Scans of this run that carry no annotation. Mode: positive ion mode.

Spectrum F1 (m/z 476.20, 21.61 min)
#MZ	relative abundance
316.88	141
334.04	213
334.72	509
335.65	314
347.45	103
348.60	121
349.46	174
351.84	367
352.66	298
353.32	811
362.42	123
363.15	308
365.30	165
366.51	517
367.47	322
373.94	266
378.12	106
379.55	442
380.56	999
381.41	670
393.65	204
394.43	398
395.54	632
414.96	149
418.80	129
467.09	177
474.28	141
475.94	773

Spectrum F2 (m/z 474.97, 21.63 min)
#MZ	relative abundance
250.65	34
316.79	153
333.55	37
334.53	866
347.94	36
348.67	340
350.40	90
351.19	106
352.26	894
361.32	49
362.11	27
362.75	487
364.20	160
365.14	143
366.30	891
370.24	27
375.67	40
377.37	42
378.13	37
379.58	312
380.39	999
393.16	39
393.78	204
394.42	700
396.53	28
398.16	34
426.45	27
474.90	474

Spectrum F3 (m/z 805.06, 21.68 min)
#MZ	relative abundance
301.82	21
412.99	999
414.01	602
524.91	60
539.83	53
566.91	88
589.02	52
605.51	40
608.74	118
691.29	30
755.48	20
757.66	96
759.22	34
776.13	28
805.25	116

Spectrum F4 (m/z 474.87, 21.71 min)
#MZ	relative abundance
250.69	38
316.86	165
333.42	57
334.53	999
348.60	516
349.55	65
350.69	95
351.55	210
352.41	928
362.14	47
362.78	566
363.83	78
364.98	182
366.13	855
366.79	183
376.91	110
377.72	48
378.96	225
379.84	667
380.45	755
385.57	44
391.45	47
393.09	49
394.23	810
424.97	38
425.95	90
440.97	39
474.88	503

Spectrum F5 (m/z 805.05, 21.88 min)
#MZ	relative abundance
368.47	47
412.00	20
412.94	999
413.96	904
534.75	36
552.32	27
574.30	33
608.45	102
609.32	122
657.17	95
673.23	45
725.26	145
731.96	23
734.16	79
740.19	24
744.64	59
754.90	98
755.75	22
758.92	44
760.94	68
763.18	81
781.99	100

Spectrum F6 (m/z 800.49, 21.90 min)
#MZ	relative abundance
515.42	282
528.08	265
543.99	78
563.93	711
565.99	319
627.87	263
645.16	271
674.33	163
700.86	409
701.48	187
703.31	90
715.11	416
730.74	54
762.90	310
777.73	95
779.67	114
785.14	609
800.35	999

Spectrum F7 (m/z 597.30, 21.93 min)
#MZ	relative abundance
193.75	95
241.78	100
304.72	112
305.61	567
336.18	128
354.76	192
361.34	212
362.17	78
368.17	122
371.58	111
386.20	176
392.87	134
413.07	86
416.38	76
417.59	586
466.84	83
467.73	345
468.82	107
484.93	227
485.61	104
496.78	186
498.31	217
499.18	143
541.03	999
541.63	286
560.92	89
579.06	326
595.56	131

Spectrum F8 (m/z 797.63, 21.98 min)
#MZ	relative abundance
453.08	709
471.10	585
602.29	999
613.81	759
668.19	383
784.34	141
798.03	597

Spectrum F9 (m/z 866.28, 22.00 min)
#MZ	relative abundance
334.31	167
348.77	53
352.36	60
362.69	40
365.32	46
366.44	90
370.35	47
380.37	83
394.17	59
395.06	40
474.96	792
475.93	187
489.71	41
490.70	47
491.61	164
492.45	320
493.48	78
497.29	57
504.54	80
506.07	989
507.38	552
512.91	46
707.26	62
748.77	43
818.12	37
819.54	48
864.26	47
866.11	999

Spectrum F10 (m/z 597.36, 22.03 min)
#MZ	relative abundance
242.50	164
259.79	130
298.63	125
305.56	242
353.59	95
354.47	231
360.51	205
361.81	297
368.82	96
372.08	177
408.55	121
409.28	288
417.18	477
417.90	554
449.82	103
466.65	108
479.87	87
481.43	106
484.80	251
497.33	112
498.50	219
541.12	999
550.85	112
578.73	141
579.88	233
581.07	129
595.34	96
597.03	327

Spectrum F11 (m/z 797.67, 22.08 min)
#MZ	relative abundance
407.38	131
489.25	137
542.40	191
685.57	204
695.35	153
768.57	134
778.83	105
789.02	999
791.68	335
793.63	739
797.36	402

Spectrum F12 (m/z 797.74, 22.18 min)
#MZ	relative abundance
408.06	135
562.39	168
684.82	196
691.57	317
736.95	291
760.64	264
797.60	999

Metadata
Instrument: LCQ Advantage
Run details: run type: medium control; treatment: untreated
Project: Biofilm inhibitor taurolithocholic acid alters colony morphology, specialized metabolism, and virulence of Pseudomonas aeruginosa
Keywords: Bile acids, biofilms, taurolithocholic acid
